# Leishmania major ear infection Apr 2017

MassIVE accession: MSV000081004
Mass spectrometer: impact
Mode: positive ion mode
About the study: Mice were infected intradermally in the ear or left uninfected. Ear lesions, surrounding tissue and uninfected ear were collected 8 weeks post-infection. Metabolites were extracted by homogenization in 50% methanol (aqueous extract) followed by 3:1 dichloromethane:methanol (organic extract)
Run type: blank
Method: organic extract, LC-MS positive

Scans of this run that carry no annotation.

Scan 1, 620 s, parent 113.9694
[90.955]=100
[91.953]=4
[100.949]=26
[101.951]=6
[108.964]=14
[113.970]=10

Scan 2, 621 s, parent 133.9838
[78.994]=19
[90.954]=27
[92.025]=33
[120.956]=20
[121.100]=9
[124.981]=47
[125.982]=25
[133.984]=100

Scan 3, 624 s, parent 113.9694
[90.954]=100
[91.957]=4
[94.073]=7
[96.014]=7
[100.949]=36
[108.963]=19

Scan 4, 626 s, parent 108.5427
[78.009]=17
[86.015]=16
[87.010]=26
[90.957]=9
[95.019]=11
[96.017]=100
[100.950]=7
[103.999]=14

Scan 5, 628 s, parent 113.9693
[74.938]=4
[84.966]=6
[90.924]=3
[90.953]=100
[91.955]=8
[93.025]=4
[97.003]=5
[99.013]=6
[100.946]=12
[104.001]=5
[108.946]=4
[108.963]=19

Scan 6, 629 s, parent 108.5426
[77.008]=29
[78.993]=12
[81.079]=11
[86.012]=15
[87.011]=65
[90.949]=11
[94.999]=14
[95.017]=43
[96.015]=69
[97.990]=17
[99.955]=8
[103.928]=13
[103.967]=13
[104.002]=100
[105.013]=23

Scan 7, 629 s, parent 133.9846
[79.002]=52
[85.031]=38
[92.960]=60
[97.031]=74
[98.019]=64
[105.995]=32
[106.970]=40
[107.000]=100
[110.951]=40
[114.974]=46
[115.020]=34
[115.976]=64
[116.937]=88
[118.949]=40
[123.975]=68
[124.981]=70

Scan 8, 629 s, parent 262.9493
[102.976]=11
[108.965]=12
[113.991]=11
[115.045]=12
[120.986]=14
[149.987]=10
[152.962]=18
[162.910]=10
[163.010]=10
[165.977]=15
[170.966]=19
[180.956]=11
[191.883]=15
[196.103]=12
[204.948]=10
[218.936]=13
[218.963]=21
[228.892]=11
[228.941]=11
[234.953]=100
[240.786]=10
[244.933]=22
[245.881]=11
[249.943]=11
[252.962]=38
[256.921]=10
[256.963]=11
[261.141]=12

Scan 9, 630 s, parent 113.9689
[90.954]=100
[91.954]=5
[97.002]=7
[100.949]=20
[108.019]=5
[108.966]=22
[110.966]=3
[110.982]=5
[113.968]=9

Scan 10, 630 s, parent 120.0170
[78.993]=67
[79.994]=9
[86.028]=10
[97.002]=100
[98.009]=13
[102.977]=13
[105.004]=15
[113.006]=11
[113.999]=14
[120.015]=20

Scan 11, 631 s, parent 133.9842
[79.003]=10
[88.953]=7
[106.016]=11
[107.001]=12
[116.009]=11
[116.936]=25
[118.966]=11
[123.013]=7
[124.951]=16
[133.982]=100

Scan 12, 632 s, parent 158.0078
[79.004]=57
[82.072]=7
[89.948]=21
[90.953]=34
[96.991]=7
[97.014]=100
[97.976]=16
[103.999]=8
[106.999]=54
[107.954]=7
[108.966]=21
[113.967]=9
[114.060]=8
[115.990]=7
[116.983]=13
[118.940]=7
[120.947]=7
[121.994]=9
[125.007]=46
[125.977]=9
[126.950]=9
[131.981]=10
[132.957]=7
[133.984]=87
[140.149]=7
[142.991]=93
[146.965]=9
[152.959]=13
